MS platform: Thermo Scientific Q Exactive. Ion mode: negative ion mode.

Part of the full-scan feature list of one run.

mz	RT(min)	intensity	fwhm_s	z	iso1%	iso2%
751.459	2.82	9.7e4	5	-	-	-
779.490	2.82	7.8e4	5	-	-	-
275.045	2.82	7.7e4	6	-	-	-
119.976	2.82	7.2e4	3	-	-	-
213.149	2.82	7.0e4	3	-	-	-
315.058	2.83	4.6e5	6	-	-	-
743.473	2.83	2.4e5	5	1	60	-
511.220	2.83	1.9e5	8	-	-	-
429.195	2.83	1.9e5	7	-	-	-
457.186	2.83	1.5e5	6	1	27	-
145.050	2.83	1.4e5	2	-	-	-
495.120	2.83	1.4e5	5	-	-	-
451.206	2.83	1.0e5	3	-	-	-
453.204	2.83	9.2e4	5	-	-	-
347.244	2.83	6.6e4	4	-	-	-
202.051	2.84	2.2e5	6	-	-	-
476.191	2.84	1.1e5	6	-	-	-
133.066	2.84	1.0e5	5	-	-	-
472.888	2.84	7.7e4	4	-	-	-
250.145	2.84	7.2e4	7	-	-	-
827.399	2.84	6.8e4	2	-	-	-
460.335	2.84	6.3e4	5	-	-	-
127.040	2.84	5.8e4	6	-	-	-
474.387	2.84	5.4e4	6	-	-	-
165.055	2.85	3.2e5	5	-	-	-
771.504	2.85	2.3e5	5	-	-	-
461.348	2.85	2.0e5	5	1	38	-
470.242	2.85	1.9e5	6	-	-	-
132.045	2.85	1.6e5	6	-	-	-
443.223	2.85	1.5e5	7	-	-	-
228.205	2.85	1.5e5	5	-	-	-
493.123	2.85	1.3e5	6	-	-	-
255.171	2.85	1.1e5	5	-	-	-
136.015	2.85	9.3e4	9	-	-	-
473.544	2.85	8.2e4	4	-	-	-
389.403	2.85	7.9e4	3	-	-	-
150.002	2.85	7.8e4	12	-	-	-
404.273	2.85	6.8e4	2	-	-	-
385.045	2.85	6.3e4	5	-	-	-
156.066	2.85	5.9e4	6	-	-	-
317.054	2.85	5.9e4	4	-	-	-
390.050	2.86	2.2e5	3	-	-	-
421.154	2.86	1.5e5	5	-	-	-
403.269	2.86	1.5e5	5	-	-	-
409.272	2.86	1.3e5	6	-	-	-
145.050	2.86	1.3e5	4	-	-	-
215.014	2.86	1.3e5	10	-	-	-
499.374	2.86	9.3e4	3	-	-	-
451.306	2.86	7.5e4	3	-	-	-
127.003	2.86	7.3e4	12	-	-	-
136.991	2.86	6.1e4	15	-	-	-
498.273	2.86	5.6e4	5	-	-	-
163.015	2.86	5.5e4	13	-	-	-
269.212	2.86	5.4e4	5	-	-	-
401.326	2.86	5.1e4	4	-	-	-
103.040	2.86	5.0e4	8	-	-	-
459.202	2.86	4.9e4	3	-	-	-
411.269	2.86	4.8e4	2	-	-	-
293.176	2.86	4.7e4	7	-	-	-
315.254	2.86	4.7e4	8	-	-	-
510.223	2.86	4.7e4	4	-	-	-
135.020	2.86	4.5e4	5	-	-	-
157.050	2.86	4.5e4	8	-	-	-
119.035	2.86	4.4e4	3	-	-	-
266.078	2.86	4.2e4	7	-	-	-
445.199	2.86	4.1e5	6	1	27	-
333.228	2.86	3.0e5	6	1	22	-
218.046	2.86	2.2e5	6	-	-	-
445.186	2.86	1.8e5	6	1	23	-
373.295	2.86	1.4e5	5	1	19	-
146.061	2.86	1.3e5	6	-	-	-
299.259	2.86	1.2e5	7	-	-	-
221.104	2.86	1.2e5	16	-	-	-
210.931	2.86	1.1e5	7	-	-	-
467.102	2.86	1.0e5	5	-	-	-
423.152	2.86	8.1e4	3	-	-	-
301.005	2.86	7.3e4	7	-	-	-
235.181	2.86	7.3e4	6	-	-	-
209.067	2.86	6.1e4	4	-	-	-
232.979	2.86	6.0e4	14	-	-	-
156.005	2.86	5.9e4	22	-	-	-
529.461	2.86	5.8e4	7	-	-	-
155.071	2.86	5.1e4	12	-	-	-
487.172	2.86	5.0e4	7	-	-	-
453.221	2.86	4.9e4	3	-	-	-
512.223	2.86	4.8e4	3	-	-	-
208.934	2.87	3.0e5	10	-	-	-
96.960	2.87	2.2e5	2	-	-	-
151.040	2.87	1.6e5	15	-	-	-
166.014	2.87	8.2e4	8	-	-	-
196.025	2.87	8.2e4	6	-	-	-
465.104	2.87	7.6e4	5	-	-	-
355.168	2.87	7.4e4	5	-	-	-
183.066	2.87	7.3e4	5	-	-	-
250.981	2.87	6.8e4	9	-	-	-
144.066	2.87	6.4e4	29	-	-	-
191.107	2.87	5.9e4	8	-	-	-
116.921	2.87	5.5e4	4	-	-	-
100.992	2.87	4.7e4	8	-	-	-
185.118	2.87	4.2e4	6	-	-	-
174.056	2.88	4.3e5	6	1	9	-
385.178	2.88	1.2e5	6	1	26	-
112.999	2.88	4.2e4	6	-	-	-
185.082	2.88	4.2e4	9	-	-	-
136.026	2.89	1.5e5	8	-	-	-
448.173	2.89	1.5e5	5	-	-	-
107.050	2.89	9.9e4	8	-	-	-
108.021	2.89	7.2e4	7	-	-	-
213.015	2.89	4.9e4	9	-	-	-
95.010	2.89	4.7e4	12	-	-	-
121.071	2.89	4.6e4	12	-	-	-
255.010	2.89	4.5e4	6	-	-	-
99.926	2.89	4.3e4	8	-	-	-
389.048	2.90	3.6e5	4	-	-	-
84.009	2.90	7.5e4	5	-	-	-
119.025	2.90	6.9e4	12	-	-	-
154.014	2.91	3.8e5	22	1	7	-
129.092	2.91	2.8e5	8	-	-	-
150.009	2.91	9.9e4	6	-	-	-
336.898	2.91	8.7e4	15	-	-	-
389.539	2.92	2.4e5	8	-	-	-
405.285	2.92	6.3e4	7	-	-	-
110.025	2.92	5.1e4	25	-	-	-
119.035	2.92	4.7e4	7	-	-	-
173.957	2.92	4.6e4	10	-	-	-
135.945	2.92	4.1e4	22	-	-	-
96.977	2.93	1.0e5	10	-	-	-
157.040	2.93	4.1e4	7	-	-	-
327.181	2.94	4.5e4	6	-	-	-
155.082	2.95	6.3e4	8	-	-	-
491.358	2.96	2.7e5	5	1	26	-
87.009	2.96	9.5e4	22	-	-	-
301.060	2.96	7.0e4	6	-	-	-
116.050	2.96	5.8e4	6	-	-	-
128.071	2.96	5.6e4	7	-	-	-
223.037	2.96	4.4e4	5	-	-	-
241.039	2.97	4.4e5	6	1	6	10
100.004	2.97	5.4e4	5	-	-	-
217.062	2.98	7.2e4	7	-	-	-
242.038	2.98	6.0e4	6	-	-	-
139.015	2.99	5.5e4	25	-	-	-
181.035	2.99	5.4e4	6	-	-	-
136.016	2.99	4.7e4	8	-	-	-
466.301	2.99	4.4e4	4	-	-	-
251.013	3.00	8.6e4	17	-	-	-
514.283	3.01	1.7e5	6	1	27	-
345.087	3.01	6.2e4	8	-	-	-
171.102	3.03	9.2e4	20	-	-	-
139.007	3.03	4.7e4	5	-	-	-
209.045	3.05	1.1e5	5	-	-	-
219.106	3.05	8.2e4	5	-	-	-
311.150	3.06	1.0e5	4	1	15	-
248.080	3.07	9.3e4	12	2	29	-
885.548	3.08	2.1e5	6	1	54	16
157.996	3.08	1.1e5	3	-	-	-
206.082	3.08	8.1e4	6	-	-	-
158.124	3.09	2.3e5	5	-	-	-
183.041	3.09	8.9e4	6	-	-	-
192.066	3.09	6.7e4	6	-	-	-
84.020	3.10	1.2e5	6	-	-	-
790.539	3.10	1.2e5	4	1	48	-
71.013	3.10	5.2e4	21	-	-	-
766.539	3.11	4.1e5	4	1	50	12
134.894	3.11	2.0e5	5	-	-	-
762.507	3.11	1.2e5	4	1	54	-
738.507	3.11	1.1e5	3	1	43	-
166.051	3.11	1.0e5	6	-	-	-
136.891	3.11	6.9e4	5	-	-	-
305.024	3.11	6.0e4	6	-	-	-
764.524	3.11	5.3e4	4	1	67	-
96.970	3.11	4.4e4	7	-	-	-
157.997	3.12	2.7e5	4	-	-	-
98.025	3.12	1.6e5	16	-	-	-
242.176	3.12	1.2e5	4	-	-	-
116.050	3.12	5.9e4	6	-	-	-
742.538	3.12	4.2e4	3	1	40	-
85.029	3.14	2.1e5	10	-	-	-
136.040	3.14	1.1e5	10	-	-	-
842.554	3.14	1.1e5	4	1	45	21
81.046	3.14	1.0e5	5	-	-	-
157.087	3.14	7.0e4	31	-	-	-
818.554	3.14	6.5e4	4	1	35	-
892.606	3.14	5.2e4	4	1	40	-
120.057	3.14	5.2e4	5	-	-	-
117.056	3.14	4.5e4	7	-	-	-
108.045	3.14	4.4e4	10	-	-	-
137.024	3.15	1.8e5	5	-	-	-
172.040	3.15	1.7e5	4	-	-	-
868.606	3.15	1.7e5	4	1	54	16
93.034	3.15	1.6e5	7	-	-	-
870.585	3.15	1.5e5	4	1	53	13
149.024	3.15	1.3e5	13	-	-	-
840.575	3.15	1.3e5	4	1	53	-
92.025	3.15	1.2e5	6	-	-	-
406.167	3.15	9.2e4	8	1	25	-
167.020	3.15	9.0e4	5	-	-	-
241.073	3.15	7.9e4	7	-	-	-
235.181	3.15	7.6e4	4	-	-	-
215.082	3.15	6.7e4	6	-	-	-
816.575	3.15	6.2e4	5	1	53	-
